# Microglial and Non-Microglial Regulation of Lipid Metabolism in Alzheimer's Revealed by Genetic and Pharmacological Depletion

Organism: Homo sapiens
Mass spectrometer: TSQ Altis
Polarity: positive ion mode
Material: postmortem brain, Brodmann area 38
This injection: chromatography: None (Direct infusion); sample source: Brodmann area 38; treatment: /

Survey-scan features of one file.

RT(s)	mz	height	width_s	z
303	876.2	2.5e5	246	-
303	902.5	2.5e5	5	-
303	993.7	2.5e5	266	-
303	940.2	2.3e5	6	-
303	989.6	2.2e5	6	-
303	864.0	1.7e5	6	-
304	646.3	2.7e5	6	-
304	922.9	1.6e5	250	-
305	900.1	2.7e5	253	-
305	859.1	2.6e5	12	-
305	972.8	2.2e5	260	-
305	959.5	2.2e5	30	-
306	917.9	2.4e5	11	-
306	961.1	2.0e5	8	-
306	991.4	1.9e5	13	-
307	874.5	2.7e5	39	-
307	936.0	2.2e5	6	-
307	987.0	2.2e5	6	-
307	986.1	1.8e5	7	-
308	996.3	2.5e5	265	-
308	868.9	2.1e5	7	-
308	926.3	1.9e5	15	-
309	828.2	2.6e5	10	-
309	979.9	2.4e5	6	-
309	955.6	2.3e5	268	-
309	965.8	2.3e5	6	-
309	969.5	2.0e5	8	-
309	885.7	2.6e5	24	-
309	855.9	2.6e5	6	-
309	894.9	2.4e5	13	-
309	882.9	2.4e5	10	-
311	962.3	2.2e5	9	-
311	893.0	2.1e5	252	-
312	689.7	2.6e5	8	-
312	667.6	2.5e5	17	-
312	716.2	2.1e5	8	-
313	966.3	2.6e5	6	-
313	901.4	2.3e5	257	-
313	976.2	2.1e5	8	-
313	994.0	2.7e5	26	-
